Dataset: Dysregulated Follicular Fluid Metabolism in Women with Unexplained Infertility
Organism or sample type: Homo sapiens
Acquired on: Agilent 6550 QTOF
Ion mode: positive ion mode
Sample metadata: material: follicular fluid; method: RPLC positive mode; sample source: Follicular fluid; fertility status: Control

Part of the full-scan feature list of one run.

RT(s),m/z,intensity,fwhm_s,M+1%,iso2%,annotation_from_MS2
171,117.0891,6.9e4,441,-,-,
174,160.1309,2.2e4,48,10,-,
190,144.0999,2.6e6,28,6,1,
197,202.1776,2.7e6,54,10,-,
197,102.0900,5.1e4,54,-,-,
198,107.0426,2.0e4,247,-,-,
218,188.0681,4.9e5,34,11,-,
218,247.1410,4.4e5,31,14,-,
218,118.0632,8.2e4,37,9,-,
218,144.0785,6.9e4,37,11,-,
218,146.0578,5.4e4,37,11,-,
218,170.0572,2.1e4,37,19,-,
218,117.0557,1.8e4,48,-,-,
231,112.0742,4.0e4,52,6,-,
231,201.1035,2.0e4,38,16,-,
235,247.1045,2.3e4,89,20,-,
238,218.1356,1.4e5,25,12,1,
238,118.0850,1.2e5,39,-,-,
238,171.1469,4.2e4,31,10,-,
238,218.1709,1.8e4,26,12,-,
243,100.0745,9.6e5,35,5,-,
243,215.0859,2.8e4,27,12,-,
246,211.1406,2.7e4,38,16,-,
249,231.1174,1.6e5,26,10,2,
254,156.1000,5.6e6,19,8,1,
254,110.0952,4.6e4,19,-,-,
261,229.1520,4.6e5,26,12,-,
261,245.0964,5.9e4,26,10,-,
265,227.1722,1.9e5,22,12,-,
265,346.2181,1.8e5,22,17,-,C17H32NO6+
265,232.0609,6.8e4,17,12,-,
265,199.1277,5.4e4,18,10,-,
265,239.1455,5.3e4,22,12,-,
265,249.1534,2.0e4,22,16,-,
265,193.0809,1.9e4,26,15,-,
269,261.1276,2.2e5,22,10,2,
269,181.0833,8.8e4,29,10,-,
269,111.0788,5.5e4,29,9,-,
269,223.0935,2.1e4,33,-,-,
272,232.1514,1.8e5,25,12,1,
272,354.0677,1.5e5,41,21,8,
272,208.1301,1.5e5,19,15,-,
272,281.1015,8.1e4,22,15,33,
272,129.9918,1.8e4,425,-,-,
272,222.0285,1.8e4,22,-,-,
275,213.1431,4.2e4,28,14,-,
275,118.1208,2.2e4,22,-,-,
280,114.0899,4.6e6,27,6,-,
280,245.1326,1.7e5,22,10,-,
280,272.1822,1.7e5,22,15,-,
280,123.0788,7.8e4,49,11,-,
280,317.1597,2.4e4,27,18,14,
283,235.1770,1.1e5,22,16,-,
283,259.1117,9.3e4,22,10,-,
283,338.1468,1.8e4,29,21,-,C16H21FN3O4+
287,158.1156,1.5e6,19,7,1,
287,446.2329,4.9e4,23,20,-,
287,109.0637,1.9e4,66,-,-,
291,246.2033,4.0e5,31,12,-,
291,275.1432,2.2e5,24,10,-,
291,109.0998,1.9e5,26,9,-,
291,280.1508,1.1e5,23,17,3,
291,253.1609,3.3e4,18,13,-,
291,344.2024,3.0e4,18,22,-,
291,288.1765,2.0e4,29,-,-,
291,159.0803,2.0e4,17,14,-,
291,257.0535,1.7e4,35,13,-,
294,126.0896,4.1e5,31,6,-,
298,185.1262,4.8e5,15,10,-,
298,246.1665,1.3e5,20,13,-,
298,241.1516,1.2e5,15,12,3,
298,102.1262,1.0e5,20,6,-,
298,289.1222,5.3e4,20,12,7,
298,207.1075,5.1e4,15,11,-,
298,259.1481,4.6e4,20,12,-,
298,165.0870,2.5e4,20,-,-,
301,305.1535,1.9e5,15,13,2,
301,236.1379,8.3e4,18,19,28,
301,283.1716,8.0e4,15,16,3,
301,125.1050,7.1e4,15,-,-,
301,314.1557,4.5e4,23,17,-,C13H25NNaO6+
301,273.1268,4.2e4,23,12,-,
301,300.1986,3.0e4,15,19,-,
301,143.1156,2.1e4,15,-,-,
304,316.2083,1.4e6,16,16,2,C16H30NO5+
304,149.0210,8.5e4,23,10,-,
304,177.0524,5.4e4,23,11,-,
304,245.0749,4.9e4,23,13,-,
304,244.1870,4.2e4,20,16,-,
304,151.1457,1.7e4,28,-,-,
307,289.1587,1.8e5,15,12,2,
307,195.1347,3.6e4,44,14,-,
307,267.1767,3.1e4,15,17,-,
307,258.1663,1.8e4,22,-,-,
310,400.0731,3.2e6,22,16,5,
310,216.0659,2.3e5,18,9,4,
310,441.3272,2.0e5,13,24,4,
310,153.0762,1.8e5,16,8,-,
310,221.1669,1.2e5,15,24,-,
310,217.1670,1.1e5,18,14,-,
310,477.3031,2.0e4,13,26,40,
314,138.0531,8.7e5,19,7,-,
314,152.0685,2.1e5,19,-,-,
314,303.1375,7.9e4,19,12,-,
314,110.0587,7.8e4,21,-,-,
314,122.0581,7.3e4,19,-,-,
314,406.0593,6.8e4,16,19,-,
314,255.1562,4.3e4,24,17,-,
314,128.1052,3.1e4,25,8,-,
314,136.0377,2.6e4,21,10,-,
314,107.0718,2.6e4,19,-,-,
314,273.1640,2.5e4,19,15,-,
314,789.1304,2.2e4,13,-,-,
314,124.0750,2.0e4,21,-,-,
314,422.0533,1.7e4,19,-,-,
317,384.0782,3.5e6,19,17,5,
317,200.0350,1.2e6,19,9,4,
317,416.2236,5.4e5,13,19,4,C20H34NO8+
317,170.1153,4.1e5,13,9,-,
317,200.0686,1.6e5,19,7,3,
317,130.1568,4.2e4,24,9,-,
317,297.1868,3.2e4,16,-,-,
317,168.0635,2.3e4,25,13,-,
320,319.1685,9.9e4,22,13,4,
320,388.2642,3.1e4,19,19,-,
320,125.0946,1.9e4,19,-,-,
320,314.2134,1.9e4,26,23,-,
323,303.1738,7.2e4,15,15,-,
323,333.0995,2.1e4,64,24,-,
323,333.1480,2.1e4,15,-,-,
325,111.0425,1.5e5,413,-,-,
325,416.0667,6.0e4,16,17,5,
325,317.1541,5.3e4,15,13,-,
325,259.1614,4.1e4,15,-,-,
325,121.0992,3.8e4,19,-,-,
325,149.0938,3.8e4,19,12,-,
325,167.1039,3.6e4,19,9,-,
325,194.1145,3.3e4,27,-,-,
325,236.0858,2.6e4,15,-,-,
325,304.2068,2.1e4,19,30,-,
325,214.1041,2.0e4,19,-,-,
325,231.1305,1.9e4,15,-,-,
329,485.3533,1.6e6,15,28,4,C26H49N2O6+
329,243.1800,7.2e5,15,29,-,
329,521.3299,6.6e5,15,28,34,
329,349.1787,1.3e5,13,14,-,
329,344.2236,9.9e4,13,14,-,
329,302.1922,8.4e4,15,-,-,
329,327.1971,6.5e4,13,22,5,
329,123.1148,4.6e4,24,10,-,
329,102.0900,3.2e4,15,-,-,
329,424.3002,2.3e4,15,26,-,
332,333.1840,1.1e5,15,-,-,
332,260.1821,8.0e4,15,14,-,
332,311.2007,4.2e4,18,-,-,
332,195.0990,2.5e4,50,16,-,
332,328.2278,2.3e4,18,16,52,
332,167.0677,2.1e4,37,-,-,
336,238.0964,1.5e6,15,13,29,
336,125.0136,2.9e5,15,7,28,
336,207.0542,1.0e5,15,13,57,
336,220.0857,7.9e4,15,13,31,
336,624.2647,5.3e4,15,37,37,
336,311.1423,4.7e4,22,15,-,
336,179.0604,4.1e4,15,13,27,C11H12Cl+
336,347.1632,4.0e4,15,15,-,
336,460.2485,3.9e4,22,23,-,
336,300.2129,2.9e4,19,21,-,
336,137.0939,2.9e4,27,-,-,
336,169.1197,2.6e4,22,-,-,
336,128.0598,2.3e4,19,-,-,
336,257.1347,2.3e4,22,16,-,
336,331.1680,2.1e4,19,17,-,
336,229.1404,2.0e4,24,14,-,
336,197.1137,1.7e4,24,13,-,
338,336.1109,6.6e4,22,19,-,
338,310.1970,4.4e4,22,-,-,
338,334.2169,3.0e4,22,17,-,
338,299.2150,1.8e4,18,-,-,
341,340.2557,7.4e5,11,19,2,
341,362.2368,1.3e5,11,19,-,
341,334.1742,1.1e5,15,17,33,
341,385.3124,6.9e4,11,21,-,
341,363.1943,4.0e4,18,16,-,
341,322.2444,4.0e4,11,24,-,
341,325.2172,2.0e4,15,-,-,
341,251.1239,1.9e4,38,18,-,
341,341.2126,1.8e4,11,-,-,
344,248.2187,3.3e5,15,12,-,
344,409.1573,1.9e5,31,21,4,
344,106.0843,9.2e4,15,-,-,
344,585.3679,8.6e4,18,29,6,
344,286.1979,8.5e4,15,17,-,
344,308.1817,6.6e4,18,19,-,
344,360.2334,5.6e4,18,23,-,
344,171.1466,3.6e4,15,-,-,
344,361.1786,2.9e4,15,21,-,
344,293.1869,2.8e4,22,32,-,
344,358.2392,2.8e4,22,-,-,
344,425.1314,2.6e4,24,28,10,
